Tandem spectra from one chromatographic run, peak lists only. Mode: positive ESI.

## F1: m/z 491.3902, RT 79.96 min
(483.034,8); (474.478,27); (473.527,100); (455.294,17); (435.370,7); (431.350,8); (429.437,6); (407.682,10); (403.239,8); (401.751,5); (389.439,5); (365.199,5); (358.670,6); (309.163,6); (281.152,5); (268.805,5); (235.244,12); (221.195,5)

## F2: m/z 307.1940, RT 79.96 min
(223.033,7); (213.056,21); (212.899,6); (199.836,6); (157.889,6); (149.025,100); (144.105,6); (121.030,73); (113.983,7)

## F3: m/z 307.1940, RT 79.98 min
(290.185,13); (289.308,70); (279.246,11); (271.329,9); (266.143,5); (265.318,8); (263.096,5); (251.317,12); (247.170,6); (236.075,4); (209.135,8); (177.167,5); (173.184,6); (167.033,30); (153.157,4); (149.020,100); (141.151,18); (137.090,4)

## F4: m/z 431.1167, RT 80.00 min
(413.081,29); (361.031,7); (316.930,9); (210.952,11); (208.955,24); (98.985,100)

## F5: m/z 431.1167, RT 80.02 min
(422.132,5); (414.133,23); (413.163,92); (375.352,5); (371.354,10); (343.118,28); (341.003,9); (320.903,100); (320.010,4); (318.961,50); (237.143,59); (210.984,9); (208.892,7)

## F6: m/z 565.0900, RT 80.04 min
(548.412,37); (547.638,68); (546.556,16); (509.190,73); (507.586,13); (505.250,13); (453.139,12); (377.348,7); (371.028,100); (335.362,9); (309.366,17); (294.309,7); (282.349,7); (281.290,35); (279.103,8); (251.293,8); (241.303,7); (219.236,7)

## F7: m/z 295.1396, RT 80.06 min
(278.287,37); (277.222,100); (267.250,14); (263.152,9); (259.296,11); (253.201,16); (252.308,4); (249.239,15); (239.166,6); (237.135,24); (235.135,18); (209.002,6); (199.154,7); (183.119,8); (179.197,6); (151.084,7); (137.120,6); (123.156,7)

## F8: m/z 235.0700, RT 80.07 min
(235.070,27); (193.022,100); (175.012,8); (157.001,38); (132.964,6); (128.969,5); (108.928,5)

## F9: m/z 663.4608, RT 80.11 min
(607.398,24); (551.334,86); (495.272,100); (469.335,6); (439.208,9); (427.067,5); (217.020,9)

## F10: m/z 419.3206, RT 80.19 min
(402.303,10); (401.312,46); (383.401,9); (359.209,6); (347.262,5); (307.254,5); (293.837,5); (293.206,39); (289.183,26); (279.075,7); (275.130,100); (273.870,9); (261.235,19); (167.056,6); (148.992,42); (143.069,4); (141.185,9); (127.054,72)

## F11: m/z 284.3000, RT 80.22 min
(267.218,100); (266.211,55); (256.223,67); (248.210,5); (242.231,6); (239.250,5); (224.160,5); (222.965,11); (214.238,4); (200.174,5); (187.140,4); (170.187,16); (142.102,7); (130.124,4)

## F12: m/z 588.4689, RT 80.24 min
(579.820,25); (571.418,100); (570.472,97); (553.497,16); (546.622,19); (545.574,9); (544.734,9); (539.486,9); (528.337,31); (526.648,13); (516.542,9); (509.369,8); (448.017,15); (445.271,12); (433.127,9); (363.357,10); (333.221,12); (141.980,48)

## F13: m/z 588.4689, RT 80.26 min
(572.058,7); (571.437,100); (570.476,72); (552.560,9); (547.587,5); (544.767,8); (531.316,5); (529.350,8); (528.310,21); (500.475,7); (476.502,6); (458.296,7); (312.263,6); (306.215,9); (304.164,6); (289.234,7); (142.061,52); (128.046,6)

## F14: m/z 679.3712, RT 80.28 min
(662.518,100); (661.658,69); (645.717,8); (643.508,9); (621.909,7); (621.210,7); (619.446,19); (605.607,14); (603.417,12); (599.340,11); (567.509,7); (551.395,12); (525.625,7); (475.247,8); (415.392,7); (356.219,6); (309.128,11); (184.110,8)

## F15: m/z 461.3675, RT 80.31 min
(443.374,11); (425.495,5); (321.260,40); (307.184,60); (303.149,99); (289.150,100); (167.054,4); (155.095,52); (149.050,14); (141.116,70); (113.113,12); (99.122,49); (85.119,37)

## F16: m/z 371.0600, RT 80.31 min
(371.059,7); (353.048,4); (329.011,14); (311.000,10); (268.953,8); (195.038,100); (116.969,13)

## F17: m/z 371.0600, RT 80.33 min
(355.072,56); (353.203,17); (328.999,100); (311.077,8); (294.983,9); (259.196,17); (241.236,6); (195.030,19); (147.130,5); (129.087,7)

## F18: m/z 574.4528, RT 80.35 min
(558.978,7); (557.557,33); (556.555,100); (540.726,10); (538.690,13); (532.617,7); (516.430,10); (514.393,23); (497.519,11); (453.304,6); (447.511,32); (416.486,6); (364.277,6); (301.014,6); (283.351,8); (207.095,8); (178.193,6); (128.099,74)

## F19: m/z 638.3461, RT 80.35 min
(582.251,100); (581.249,13); (526.187,26); (525.184,10); (394.092,7); (393.091,7)

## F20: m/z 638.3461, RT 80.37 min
(629.641,5); (621.534,22); (620.595,11); (619.677,5); (582.267,100); (581.433,16); (526.340,4)

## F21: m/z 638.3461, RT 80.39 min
(629.818,4); (621.493,16); (620.569,10); (619.812,4); (583.315,6); (582.289,100); (581.288,12)

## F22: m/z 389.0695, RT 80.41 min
(380.120,6); (373.097,4); (372.292,88); (371.252,100); (361.400,8); (345.203,7); (333.115,6); (331.262,17); (328.247,5); (313.175,12); (279.178,11); (225.083,6); (220.052,6); (216.018,4); (137.181,10)

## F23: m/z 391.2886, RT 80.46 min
(374.192,10); (373.250,26); (355.437,7); (333.293,7); (331.311,4); (289.132,10); (279.130,100); (275.284,4); (261.242,13); (219.203,4); (195.178,4); (166.980,22); (148.973,80); (141.112,6)

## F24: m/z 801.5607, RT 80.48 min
(784.554,25); (783.871,17); (560.095,5); (219.114,100); (203.124,7)

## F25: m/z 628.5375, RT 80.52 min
(612.280,15); (611.489,100); (610.339,40); (593.455,9); (573.428,8); (569.478,8); (568.672,11); (543.305,8); (532.475,8); (523.434,8); (517.123,9); (453.009,7); (426.292,8); (415.326,15); (377.358,15); (355.351,16); (285.289,9); (273.181,8)

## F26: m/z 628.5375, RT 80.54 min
(611.564,100); (610.602,52); (572.661,9); (568.619,14); (536.582,9); (523.611,7); (481.370,10); (467.442,12); (419.447,8); (395.222,11); (383.348,16); (377.320,11); (355.415,26); (344.281,8); (319.219,7); (317.704,7); (295.190,7); (261.129,7)

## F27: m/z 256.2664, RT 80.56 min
(239.272,30); (238.271,100); (224.895,6); (223.916,8); (214.160,19); (210.137,16); (200.161,10); (198.068,5); (180.182,25); (155.050,5); (142.163,7); (136.967,6)

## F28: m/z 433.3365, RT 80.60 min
(210.952,9); (208.955,6); (149.025,100); (98.985,49)

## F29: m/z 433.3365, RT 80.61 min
(416.400,11); (415.468,15); (397.312,5); (323.736,5); (322.960,23); (320.851,33); (307.184,32); (293.127,28); (289.038,100); (275.090,90); (149.017,28); (141.024,66); (127.073,63); (99.104,20)

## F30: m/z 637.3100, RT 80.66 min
(637.311,30); (581.249,100); (525.185,17); (393.091,6)

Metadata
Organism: Mus musculus
Mass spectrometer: LTQ Orbitrap Velos
Preparation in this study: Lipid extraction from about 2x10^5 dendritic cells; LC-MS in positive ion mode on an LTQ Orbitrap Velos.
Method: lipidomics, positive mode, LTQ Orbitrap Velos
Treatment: West Nile virus wild type (WNV-NY)
Material: dendritic cells
Time: 8 h
Data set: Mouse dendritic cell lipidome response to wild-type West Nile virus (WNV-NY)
